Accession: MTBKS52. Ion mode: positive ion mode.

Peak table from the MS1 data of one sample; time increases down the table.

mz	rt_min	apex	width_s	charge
145.929	3.04	1.6e1	10	-
171.992	3.05	9.5e0	3	-
241.886	3.06	1.3e1	6	-
111.521	3.06	5.1e0	4	-
206.044	3.07	1.1e1	4	-
158.004	3.08	3.0e1	28	-
236.938	3.09	9.3e0	6	-
124.955	3.09	5.1e0	10	-
231.170	3.10	4.3e1	3	-
112.964	3.10	1.2e1	4	-
100.507	3.10	9.1e0	5	-
114.973	3.10	1.7e1	13	-
102.014	3.10	1.3e1	4	-
156.969	3.10	1.2e1	6	-
115.966	3.11	2.0e1	25	-
110.021	3.11	1.0e1	5	-
111.023	3.12	3.1e1	7	-
139.029	3.12	9.1e0	5	-
229.157	3.13	4.5e1	8	-
169.979	3.14	1.4e1	4	-
241.888	3.15	8.8e0	4	-
143.041	3.15	6.1e0	5	-
195.918	3.15	6.1e0	4	-
145.933	3.16	1.7e1	10	-
450.199	3.16	1.3e1	3	-
171.993	3.17	1.4e1	9	-
112.958	3.18	1.5e1	6	-
171.999	3.18	9.1e0	4	-
143.967	3.19	1.0e1	4	-
129.947	3.19	6.9e0	4	-
192.067	3.21	2.0e1	3	-
111.513	3.21	6.1e0	4	-
406.127	3.23	2.3e1	2	-
112.015	3.24	2.2e1	4	-
140.044	3.24	1.6e1	4	-
142.959	3.24	7.6e0	5	-
110.020	3.26	1.0e1	6	-
100.510	3.26	8.1e0	6	-
562.247	3.27	3.2e1	2	-
102.014	3.27	1.6e1	13	-
139.987	3.30	6.2e0	4	-
241.889	3.33	9.1e0	6	-
110.017	3.34	1.2e1	5	-
112.956	3.35	8.1e0	5	-
300.200	3.35	5.1e0	4	-
158.006	3.36	2.9e1	9	-
464.194	3.38	2.7e1	3	-
524.731	3.40	2.1e1	2	-
130.010	3.40	1.4e1	7	-
143.957	3.40	1.1e1	5	-
145.930	3.42	1.9e1	7	-
111.020	3.43	3.4e1	56	-
156.973	3.43	9.4e0	4	-
142.963	3.44	6.1e0	6	-
115.963	3.45	1.3e1	4	-
112.016	3.46	1.6e1	2	-
112.965	3.47	1.8e1	4	-
727.246	3.48	8.1e0	3	-
110.017	3.48	1.1e1	5	-
100.509	3.50	1.2e1	5	-
138.976	3.50	6.1e0	5	-
158.003	3.52	3.3e1	18	-
186.962	3.53	4.5e1	6	-
115.964	3.53	1.9e1	6	-
111.018	3.53	3.3e1	5	-
110.019	3.53	1.2e1	5	-
112.976	3.53	1.1e1	3	-
627.145	3.53	7.1e0	5	-
156.971	3.54	7.3e0	3	-
208.946	3.56	7.1e0	4	-
125.967	3.56	5.1e0	4	-
154.998	3.58	1.0e1	4	-
111.983	3.59	1.7e1	9	-
437.176	3.59	1.5e1	4	-
457.097	3.59	1.0e1	6	-
111.021	3.60	3.5e1	12	-
114.971	3.60	1.3e1	6	-
680.071	3.61	3.9e1	3	-
614.154	3.61	2.9e1	3	-
597.135	3.61	2.8e1	3	-
580.804	3.61	1.5e1	3	-
608.612	3.62	3.6e1	2	-
924.630	3.62	2.4e1	2	-
683.063	3.62	1.7e1	3	-
586.058	3.62	6.3e0	4	-
145.936	3.63	1.2e1	4	-
292.125	3.63	5.1e0	4	-
169.980	3.64	1.5e1	5	-
159.963	3.65	1.4e1	7	-
177.056	3.66	4.8e1	4	-
159.968	3.66	1.5e1	5	-
156.969	3.66	9.4e0	4	-
130.011	3.67	1.8e1	9	-
154.993	3.69	1.4e1	4	-
452.173	3.70	3.5e1	2	-
401.159	3.71	3.4e1	2	-
117.934	3.71	1.1e1	9	-
186.957	3.73	4.5e1	9	-
583.161	3.73	4.1e1	4	-
143.036	3.73	1.0e1	5	-
115.964	3.74	1.7e1	7	-
112.963	3.75	1.7e1	16	-
112.015	3.75	1.5e1	4	-
171.997	3.75	1.3e1	4	-
110.019	3.75	1.0e1	4	-
145.935	3.75	1.0e1	6	-
169.979	3.75	9.1e0	3	-
158.006	3.76	2.9e1	6	-
100.510	3.76	1.2e1	12	-
156.967	3.76	1.0e1	3	-
141.961	3.78	4.7e1	28	-
265.156	3.79	3.6e1	4	-
596.157	3.80	3.7e1	4	-
100.507	3.80	1.0e1	2	-
548.074	3.80	8.1e0	4	-
338.549	3.81	4.3e1	7	2
614.129	3.81	4.3e1	5	-
636.060	3.81	3.0e1	5	-
924.135	3.81	2.7e1	4	2
318.031	3.81	2.6e1	8	-
581.716	3.81	2.1e1	4	-
461.112	3.81	2.0e1	3	-
685.062	3.81	1.5e1	3	-
309.028	3.81	8.1e0	3	-
675.081	3.81	3.2e1	4	-
604.148	3.81	2.2e1	3	-
683.062	3.81	1.9e1	5	-
1212.213	3.81	1.6e1	3	-
1185.259	3.81	1.6e1	6	-
1247.218	3.81	1.0e1	4	-
1216.219	3.82	4.6e1	3	-
288.022	3.82	8.1e0	6	-
582.364	3.84	3.6e1	5	-
676.087	3.84	2.2e1	5	-
910.600	3.84	6.1e0	3	-
727.212	3.85	3.8e1	4	-
318.037	3.86	2.9e1	4	2
143.954	3.86	1.3e1	4	-
112.017	3.87	1.3e1	5	-
308.533	3.87	1.0e1	3	-
100.511	3.87	8.1e0	6	-
186.959	3.88	3.1e1	6	-
591.089	3.90	9.1e0	3	-
310.037	3.91	1.5e1	4	-
633.132	3.93	4.7e1	4	-
209.156	3.93	3.5e1	3	-
1245.267	3.93	2.7e1	3	-
463.088	3.94	7.9e0	2	-
545.037	3.95	3.5e1	3	-
325.044	3.95	1.0e1	4	-
117.954	3.95	1.0e1	9	-
112.017	3.97	1.4e1	8	-
182.982	3.97	1.2e1	5	-
422.159	4.00	3.5e1	2	-
112.964	4.00	1.4e1	4	-
114.972	4.00	1.3e1	11	-
159.965	4.00	1.1e1	3	-
111.984	4.02	2.0e1	6	-
643.177	4.02	1.0e1	4	-
186.959	4.03	4.1e1	5	-
141.960	4.03	3.8e1	15	-
130.008	4.03	1.4e1	13	-
640.263	4.03	1.3e1	3	-
184.990	4.03	9.4e0	8	-
117.933	4.03	5.3e0	7	-
156.972	4.03	1.0e1	3	-
652.807	4.04	4.3e1	3	-
116.971	4.05	5.1e0	7	-
900.629	4.07	4.1e1	2	-
1185.229	4.07	3.5e1	3	-
1153.265	4.07	2.4e1	3	-
708.059	4.07	2.0e1	4	-
130.012	4.07	1.5e1	5	-
330.552	4.08	3.5e1	4	-
667.086	4.08	3.0e1	4	-
584.122	4.08	2.6e1	3	-
332.049	4.08	7.1e0	3	-
580.163	4.08	6.1e0	4	-
566.361	4.09	4.6e1	3	-
728.221	4.09	2.0e1	3	-
612.173	4.10	3.9e1	3	-
322.173	4.13	1.7e1	4	-
102.018	4.14	1.1e1	5	-
111.021	4.14	4.3e1	32	-
186.955	4.14	3.6e1	4	-
141.964	4.14	3.3e1	4	-
112.020	4.14	1.7e1	4	-
171.991	4.16	1.3e1	10	-
591.606	4.17	3.0e1	3	-
334.080	4.17	2.1e1	3	-
612.156	4.17	2.1e1	4	-
114.970	4.17	1.3e1	5	-
139.025	4.17	5.1e0	7	-
158.003	4.18	2.1e1	7	-
948.366	4.18	6.1e0	7	-
665.073	4.19	2.6e1	6	-
184.983	4.19	1.1e1	5	-
159.102	4.20	4.3e1	3	-
114.974	4.21	1.2e1	4	-
337.059	4.21	9.6e0	3	-
142.963	4.21	7.1e0	4	-
158.006	4.22	2.5e1	3	-
112.016	4.22	1.7e1	5	-
117.936	4.22	1.0e1	7	-
757.225	4.23	2.3e1	4	-
159.964	4.23	1.6e1	4	-
577.147	4.23	8.5e0	4	-
666.103	4.23	6.1e0	3	-
656.194	4.24	1.3e1	3	-
330.238	4.24	1.3e1	3	-
177.054	4.24	1.3e1	3	-
130.011	4.25	1.5e1	4	-
126.960	4.25	9.3e0	6	-
111.985	4.25	2.3e1	4	-
184.981	4.25	6.5e0	3	-
1214.295	4.29	1.6e1	3	-
595.743	4.30	3.4e1	3	-
649.568	4.30	1.8e1	3	-
619.130	4.30	3.8e1	3	-
594.146	4.31	2.1e1	3	-
581.138	4.33	1.2e1	3	-
102.009	4.33	9.9e0	2	-
338.087	4.36	2.9e1	3	-
110.017	4.36	1.3e1	10	-
241.891	4.36	1.0e1	5	-
143.038	4.36	9.1e0	9	-
186.956	4.36	4.8e1	9	-
100.511	4.36	1.1e1	11	-
141.960	4.37	3.9e1	13	-
115.968	4.37	1.8e1	10	-
112.978	4.37	1.3e1	4	-
130.005	4.37	9.6e0	4	-
111.988	4.38	2.5e1	10	-
567.168	4.39	1.5e1	6	-
159.965	4.39	1.0e1	4	-
105.035	4.40	4.6e1	3	-
611.159	4.40	3.1e1	4	-
427.028	4.40	2.2e1	3	-
112.954	4.40	9.2e0	4	-
158.006	4.41	2.5e1	11	-
577.139	4.41	2.1e1	4	-
112.020	4.41	1.6e1	7	-
773.179	4.41	1.0e1	4	-
720.094	4.42	1.2e1	4	-
422.067	4.42	9.1e0	3	-
842.127	4.43	3.1e1	3	-
652.114	4.43	2.7e1	3	-
803.179	4.43	1.7e1	4	-
820.181	4.44	2.8e1	5	-
649.135	4.44	2.3e1	3	-
664.092	4.44	2.2e1	4	-
991.657	4.44	9.1e0	2	-
559.057	4.45	2.7e1	3	-
117.934	4.45	1.0e1	11	-
117.961	4.45	8.1e0	5	-
115.968	4.46	2.0e1	5	-
130.010	4.46	1.4e1	4	-
804.427	4.47	1.6e1	3	-
158.002	4.49	2.4e1	7	-
737.765	4.49	8.1e0	2	-
139.024	4.52	9.1e0	4	-
565.163	4.53	3.8e1	7	-
802.239	4.53	2.2e1	3	-
112.017	4.53	2.0e1	7	-
111.519	4.53	6.1e0	6	-
777.077	4.54	3.1e1	3	-
331.083	4.54	2.0e1	2	-
279.172	4.55	4.1e1	3	-
717.133	4.55	1.1e1	4	-
114.968	4.55	1.0e1	6	-
405.548	4.58	1.6e1	3	-
594.161	4.58	1.3e1	7	-
187.968	4.58	5.1e0	4	-
819.196	4.59	2.5e1	4	-
110.018	4.59	1.6e1	3	-
755.171	4.60	3.5e1	4	-
115.969	4.62	1.7e1	9	-
145.926	4.62	1.5e1	4	-
785.188	4.63	2.3e1	4	-
107.073	4.63	9.1e0	3	-
582.147	4.63	3.5e1	4	-
612.174	4.63	9.1e0	5	-
158.004	4.64	2.9e1	7	-
141.961	4.65	4.3e1	15	-
701.157	4.66	4.4e1	4	-
764.110	4.66	2.9e1	3	-
611.156	4.66	2.9e1	3	-
130.011	4.66	1.8e1	10	-
594.152	4.67	3.5e1	3	-
331.084	4.67	2.5e1	4	-
609.169	4.68	3.5e1	4	-
169.980	4.71	1.8e1	10	-
117.941	4.72	1.8e1	6	-
115.962	4.72	1.6e1	4	-
156.996	4.72	5.3e0	5	-
100.509	4.74	1.1e1	11	-
950.118	4.74	1.5e1	2	-
546.058	4.74	9.1e0	5	-
831.235	4.75	1.7e1	4	-
117.960	4.75	8.1e0	4	-
433.012	4.75	6.1e0	3	-
139.985	4.76	1.2e1	4	-
145.932	4.77	1.9e1	9	-
130.004	4.77	1.3e1	7	-
186.959	4.78	4.4e1	3	-
139.028	4.80	9.1e0	2	-
112.016	4.81	2.0e1	10	-
159.965	4.81	1.1e1	6	-
577.155	4.82	3.9e1	11	-
145.927	4.82	1.2e1	3	-
236.938	4.82	1.0e1	6	-
140.997	4.82	8.1e0	3	-
208.943	4.83	6.1e0	4	-
595.161	4.84	3.4e1	7	-
111.519	4.84	5.1e0	9	-
158.005	4.85	2.3e1	7	-
1655.339	4.85	4.3e1	3	-
828.171	4.85	3.9e1	3	-
678.091	4.85	3.7e1	3	-
115.967	4.85	2.1e1	20	-
833.200	4.86	2.9e1	4	-
859.147	4.86	1.0e1	4	-
1625.359	4.87	3.9e1	3	-
833.218	4.87	3.7e1	5	-
815.187	4.87	2.3e1	3	-
798.170	4.89	3.7e1	4	-
776.043	4.89	1.7e1	5	-
783.174	4.89	1.4e1	4	-
413.069	4.90	4.5e1	3	-
793.190	4.90	4.3e1	4	-
1595.316	4.90	3.2e1	5	-
787.197	4.90	2.1e1	5	-
794.215	4.90	1.5e1	3	-
596.176	4.90	1.5e1	4	-
102.012	4.90	1.2e1	5	-
509.129	4.92	4.8e1	2	-
626.308	4.92	2.4e1	2	-
145.932	4.92	1.7e1	6	-
303.888	4.93	6.1e0	3	-
111.521	4.93	5.1e0	5	-
154.993	4.94	2.0e1	7	-
449.107	4.95	6.1e0	6	-
111.985	4.96	2.5e1	10	-
169.975	4.96	1.4e1	4	-
102.017	4.96	1.2e1	3	-
706.288	4.96	7.1e0	6	-
581.157	4.97	2.8e1	5	-
624.270	4.99	3.4e1	11	-
143.964	5.00	1.2e1	7	-
158.006	5.03	2.8e1	10	-
156.970	5.03	1.8e1	3	-
159.967	5.03	1.4e1	8	-
569.311	5.04	3.5e1	2	-
671.192	5.04	3.2e1	7	-
126.954	5.04	7.5e0	7	-
149.021	5.04	6.1e0	8	-
186.959	5.05	4.2e1	9	-
565.174	5.05	3.1e1	3	-
594.261	5.05	1.9e1	5	-
701.172	5.06	2.5e1	5	-
177.055	5.07	1.0e1	3	-
127.971	5.07	5.1e0	3	-
143.959	5.07	1.0e1	5	-
171.995	5.08	1.8e1	2	-
139.985	5.08	1.2e1	4	-
145.928	5.09	1.7e1	3	-
140.997	5.09	6.7e0	3	-
149.950	5.09	6.1e0	2	-
112.014	5.10	2.5e1	5	-
139.024	5.11	9.1e0	6	-
111.986	5.12	2.6e1	4	-
130.012	5.12	1.2e1	5	-
117.961	5.13	1.2e1	5	-
141.961	5.14	4.6e1	37	-
570.214	5.14	1.4e1	4	-
569.182	5.15	4.8e1	3	-
803.206	5.16	3.0e1	4	-
117.935	5.16	1.0e1	10	-
140.998	5.17	8.1e0	4	-
129.956	5.17	5.8e0	6	-
639.185	5.19	2.7e1	5	-
115.968	5.19	2.1e1	9	-
130.012	5.19	1.6e1	3	-
112.517	5.19	5.1e0	4	-
100.509	5.20	1.5e1	7	-
117.966	5.20	1.0e1	4	-
158.003	5.21	3.1e1	23	-
110.018	5.21	2.0e1	37	-
336.184	5.21	1.8e1	4	-
102.011	5.22	1.5e1	4	-
139.987	5.22	1.2e1	3	-
100.009	5.22	8.1e0	5	-
550.237	5.23	2.8e1	4	-
552.238	5.25	8.1e0	4	-
892.178	5.27	2.9e1	4	-
105.034	5.27	2.2e1	3	-
229.972	5.27	7.1e0	3	-
111.514	5.28	6.1e0	3	-
112.957	5.29	1.2e1	3	-
110.022	5.29	1.4e1	4	-
